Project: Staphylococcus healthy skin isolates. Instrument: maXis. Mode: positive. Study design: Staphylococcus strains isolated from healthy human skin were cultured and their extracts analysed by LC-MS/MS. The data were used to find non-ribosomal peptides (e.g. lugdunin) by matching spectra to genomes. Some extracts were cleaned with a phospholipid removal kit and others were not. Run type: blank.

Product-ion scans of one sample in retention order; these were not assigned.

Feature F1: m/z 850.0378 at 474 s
mz|Relative
269.008|104
299.919|108
332.999|108
357.944|111
359.948|135
543.958|124
563.955|142
583.906|135
615.869|117
675.971|430
807.933|311
807.996|999
808.995|221
850.035|458

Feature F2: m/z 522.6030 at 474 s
mz|Relative
201.028|24
237.157|37
254.029|30
271.304|31
513.362|19
519.828|18
520.445|28
522.597|999

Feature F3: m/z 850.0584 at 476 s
mz|Relative
175.991|105
212.929|101
248.933|116
336.895|128
340.935|117
387.941|81
411.975|103
564.011|145
583.965|112
676.000|166
807.892|112
808.007|999
809.021|143
850.067|446

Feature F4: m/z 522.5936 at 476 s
mz|Relative
354.276|43
522.599|999

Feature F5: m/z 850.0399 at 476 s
mz|Relative
228.911|80
246.928|86
248.918|78
317.940|80
503.910|77
503.947|98
543.968|125
583.975|131
600.912|85
675.925|191
675.988|232
808.001|999
808.962|105
850.035|350

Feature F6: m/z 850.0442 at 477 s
mz|Relative
228.917|134
236.958|129
240.031|140
266.930|136
269.937|152
299.923|196
451.888|167
523.831|136
543.930|243
675.991|236
694.013|134
808.000|999
809.026|404
850.042|511

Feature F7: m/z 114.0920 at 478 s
mz|Relative
114.040|227
114.091|999
114.504|91

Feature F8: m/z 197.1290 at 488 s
mz|Relative
91.056|116
170.145|61
178.111|72
197.131|999

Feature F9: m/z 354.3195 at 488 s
mz|Relative
117.120|66
147.087|169
181.134|169
187.923|165
309.213|112
313.297|480
331.207|159
331.240|324
331.302|999
332.310|321
349.245|106
349.312|215
351.328|103
354.318|906

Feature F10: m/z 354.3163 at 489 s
mz|Relative
100.067|103
117.072|236
119.060|221
227.222|118
262.935|103
313.275|263
314.295|187
331.256|221
331.301|999
332.308|244
333.311|149
349.302|153
350.325|187

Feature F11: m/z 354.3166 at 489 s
mz|Relative
113.031|279
113.068|307
117.075|263
131.067|244
131.093|346
147.077|173
251.275|232
273.192|248
313.300|511
331.306|173
333.309|291
349.307|216
352.334|338
354.321|999

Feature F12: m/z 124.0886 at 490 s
mz|Relative
115.963|82
124.088|999

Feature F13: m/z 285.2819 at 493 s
mz|Relative
150.965|120
201.050|136
285.280|999

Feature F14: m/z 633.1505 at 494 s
mz|Relative
225.040|78
267.000|79
285.008|84
299.070|71
300.066|103
301.056|97
302.053|74
355.070|114
371.110|111
373.112|134
374.085|91
374.097|112
447.108|88
633.149|999

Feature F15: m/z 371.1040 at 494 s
mz|Relative
91.055|176
183.106|234
225.042|168
266.939|223
268.960|102
269.953|179
280.243|110
285.013|410
299.058|110
303.025|300
355.074|999
355.185|121
356.072|238
357.075|190

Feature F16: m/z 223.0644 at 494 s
mz|Relative
141.936|91
200.967|305
206.975|73
207.035|125
209.017|229
223.064|999

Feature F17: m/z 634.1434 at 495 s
mz|Relative
227.054|191
231.160|203
268.975|170
287.004|232
316.092|141
351.230|153
357.064|187
362.948|162
372.037|228
373.094|328
374.112|203
469.214|158
631.202|203
634.152|999

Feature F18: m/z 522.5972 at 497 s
mz|Relative
270.319|21
272.330|20
291.850|18
309.137|18
382.331|23
386.800|18
461.324|16
520.926|21
522.598|999

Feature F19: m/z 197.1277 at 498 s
mz|Relative
80.949|194
98.051|99
113.064|123
169.139|124
179.831|110
197.131|999

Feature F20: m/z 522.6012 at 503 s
mz|Relative
165.918|19
190.906|21
198.872|14
241.173|22
365.773|9
381.304|13
389.276|20
520.505|11
522.599|999

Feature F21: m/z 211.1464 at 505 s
mz|Relative
129.939|33
183.156|83
211.143|999

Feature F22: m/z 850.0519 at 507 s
mz|Relative
140.965|133
236.959|162
268.935|154
319.877|118
319.927|122
411.887|168
543.965|124
583.982|120
655.946|168
675.980|303
695.981|181
807.677|116
807.995|999
809.003|267

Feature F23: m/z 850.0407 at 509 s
mz|Relative
228.913|64
236.893|66
247.927|54
250.901|58
307.159|53
322.946|66
370.899|54
431.953|87
563.967|91
675.989|91
695.964|117
807.995|999
809.017|117
809.981|57

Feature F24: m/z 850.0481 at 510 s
mz|Relative
175.995|74
216.959|77
219.093|78
266.953|78
299.934|100
431.960|105
436.941|133
563.974|120
564.980|85
675.976|147
807.899|86
808.010|999
808.979|299
850.057|416

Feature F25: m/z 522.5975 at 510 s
mz|Relative
179.076|18
179.145|11
190.907|16
216.097|13
219.926|16
253.087|13
281.266|15
299.170|12
353.120|13
353.269|18
358.881|12
420.892|16
519.360|10
522.596|999

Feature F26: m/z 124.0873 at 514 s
mz|Relative
123.082|80
123.096|132
124.088|999
124.161|34

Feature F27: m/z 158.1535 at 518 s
mz|Relative
102.087|132
158.152|999

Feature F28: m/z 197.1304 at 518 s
mz|Relative
90.944|62
91.052|82
98.061|74
154.056|93
169.111|90
169.134|70
180.084|115
197.132|999

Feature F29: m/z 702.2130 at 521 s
mz|Relative
223.065|582
225.045|280
285.010|443
299.063|443
300.061|282
355.073|999
356.068|335
359.028|416
371.102|980
372.106|369
373.097|230
429.083|263
445.123|782
446.119|323

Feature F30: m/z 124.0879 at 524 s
mz|Relative
123.036|74
123.093|97
124.041|44
124.059|112
124.090|999
124.122|32

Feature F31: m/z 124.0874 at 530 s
mz|Relative
123.051|101
123.093|69
123.966|54
124.090|999
124.144|20

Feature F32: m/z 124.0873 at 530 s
mz|Relative
84.048|66
124.088|999

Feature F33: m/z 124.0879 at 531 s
mz|Relative
83.059|118
124.087|999

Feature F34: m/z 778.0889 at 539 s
mz|Relative
234.966|156
236.959|153
284.814|223
355.960|153
469.963|212
495.260|161
561.978|201
693.985|999
694.974|153
695.021|188
736.034|328
736.059|344
737.043|218
778.080|851

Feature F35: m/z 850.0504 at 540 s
mz|Relative
228.911|86
245.945|66
299.931|50
319.920|59
319.942|47
543.958|50
563.967|63
655.987|57
675.979|88
807.998|999
808.976|124
809.010|130
810.027|65
850.042|556

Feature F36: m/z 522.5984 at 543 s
mz|Relative
137.142|62
168.899|42
190.884|55
223.077|29
270.319|32
299.062|29
322.287|29
329.028|40
366.034|33
379.236|37
504.072|35
522.598|999

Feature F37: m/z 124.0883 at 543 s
mz|Relative
124.051|68
124.087|999

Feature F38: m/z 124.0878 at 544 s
mz|Relative
123.097|111
124.063|282
124.088|999

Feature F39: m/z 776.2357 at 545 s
mz|Relative
223.063|314
285.007|253
297.086|240
299.061|638
300.064|231
355.069|867
356.072|286
359.029|429
371.102|999
372.100|381
373.089|201
445.121|404
446.125|263
503.107|278

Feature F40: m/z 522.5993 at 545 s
mz|Relative
167.050|587
190.906|999
208.916|339
270.289|339
270.321|449
283.032|449
298.137|449
300.077|624
301.062|651
305.207|440
313.258|376
505.102|587
508.462|330
520.426|321

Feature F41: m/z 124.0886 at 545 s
mz|Relative
105.954|100
124.089|999

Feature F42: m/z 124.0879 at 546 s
mz|Relative
84.048|44
124.087|999

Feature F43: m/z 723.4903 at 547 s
mz|Relative
327.081|240
383.139|236
439.199|442
495.266|498
496.267|118
551.322|303
552.329|112
607.385|450
608.392|192
663.357|114
663.451|999
664.464|417
665.457|190
685.432|236

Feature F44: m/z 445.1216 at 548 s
mz|Relative
133.108|114
167.031|112
225.049|99
281.128|105
284.993|159
341.184|101
342.964|143
342.987|236
359.022|999
360.021|188
361.019|139
429.094|459
430.092|114
431.075|196

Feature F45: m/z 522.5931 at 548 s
mz|Relative
167.056|38
190.908|60
290.844|34
299.056|40
301.064|31
418.965|40
467.397|43
504.384|40
520.331|14
522.601|999

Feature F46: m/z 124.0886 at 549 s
mz|Relative
83.038|84
124.089|999

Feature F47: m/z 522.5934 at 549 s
mz|Relative
85.100|63
190.900|76
209.101|44
215.015|51
247.127|38
270.286|56
270.316|39
300.057|35
312.066|32
354.162|60
397.300|40
519.526|46
520.197|48
522.596|999

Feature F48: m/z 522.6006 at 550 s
mz|Relative
130.908|35
190.898|21
270.314|56
285.295|53
300.069|21
352.256|28
372.040|32
374.023|32
464.236|32
491.296|18
505.133|27
516.456|19
516.976|15
522.595|999

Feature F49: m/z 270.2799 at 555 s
mz|Relative
184.989|132
211.122|228
253.179|88
264.735|74
270.283|999

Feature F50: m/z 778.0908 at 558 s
mz|Relative
125.129|146
219.114|95
223.066|94
299.051|92
317.950|132
327.106|109
391.082|97
449.982|106
561.974|130
693.912|173
694.000|999
694.994|160
736.043|291
737.031|137

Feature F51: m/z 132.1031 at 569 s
mz|Relative
86.082|201
86.096|163
87.096|124
132.105|999

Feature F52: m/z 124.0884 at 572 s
mz|Relative
124.087|999

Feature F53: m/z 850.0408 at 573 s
mz|Relative
245.931|80
266.998|85
299.064|102
355.066|118
359.034|88
371.090|142
372.102|73
445.115|123
503.114|64
675.979|129
807.916|111
808.003|999
809.003|175
850.053|428

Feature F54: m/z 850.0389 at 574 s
mz|Relative
299.058|130
355.057|93
355.079|122
359.940|92
371.107|203
372.101|112
373.100|112
445.122|138
543.958|96
563.972|164
675.981|146
808.002|999
809.005|212
850.047|429

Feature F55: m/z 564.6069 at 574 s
mz|Relative
111.109|235
199.008|429
237.097|402
255.014|295
282.284|651
284.294|999
300.323|536
310.316|610
312.331|329
321.312|241
327.336|261
396.200|456
508.556|241
523.364|221

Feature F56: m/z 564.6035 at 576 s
mz|Relative
177.054|49
215.123|71
237.081|62
281.290|66
282.278|182
284.272|50
284.297|57
285.292|95
310.319|86
312.331|56
425.470|63
466.452|54
562.527|48
564.607|999

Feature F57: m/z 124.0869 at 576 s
mz|Relative
123.093|109
123.957|146
124.086|999

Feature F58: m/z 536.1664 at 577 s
mz|Relative
281.048|144
299.010|113
299.062|999
300.063|341
301.056|212
326.965|89
344.975|146
503.098|355
504.112|129
505.100|102
519.134|204
520.147|165
521.126|98
536.161|260

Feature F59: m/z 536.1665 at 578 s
mz|Relative
239.090|147
281.050|195
299.062|999
300.064|506
301.061|248
344.977|170
359.032|152
415.013|149
503.107|368
504.108|302
519.142|538
520.148|306
521.139|260
536.168|481

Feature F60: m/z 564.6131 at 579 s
mz|Relative
169.790|65
181.054|44
197.129|71
272.120|38
281.303|82
282.277|124
284.302|130
285.288|61
295.030|42
312.323|43
404.131|47
532.366|38
562.334|55
564.611|999

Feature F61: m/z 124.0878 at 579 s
mz|Relative
123.093|64
124.087|999
124.198|23
124.216|45

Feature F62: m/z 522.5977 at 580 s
mz|Relative
114.095|68
169.993|80
183.215|70
213.140|76
214.105|112
235.117|70
269.089|76
270.311|76
271.166|89
281.246|89
365.342|93
503.119|76
520.483|87
522.597|999

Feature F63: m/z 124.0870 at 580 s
mz|Relative
86.362|37
124.087|999

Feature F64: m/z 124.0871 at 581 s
mz|Relative
115.967|70
124.087|999

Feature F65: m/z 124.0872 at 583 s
mz|Relative
123.085|119
123.955|44
124.040|56
124.088|999

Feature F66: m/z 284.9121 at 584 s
mz|Relative
116.975|160
185.186|176
199.902|154
225.116|157
231.868|160
233.820|148
238.879|191
243.872|248
243.960|151
251.902|197
256.890|185
261.896|999
263.888|194
279.908|379

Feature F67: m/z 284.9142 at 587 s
mz|Relative
118.967|390
126.968|192
228.898|222
233.895|318
238.879|258
240.872|304
243.885|222
261.897|999
262.890|278
263.871|245
263.897|288
279.911|999
280.908|195
281.883|275

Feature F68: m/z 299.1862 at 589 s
mz|Relative
151.079|212
154.088|353
195.143|172
222.151|259
231.886|137
257.262|172
265.178|259
283.229|145
283.279|55
299.188|999
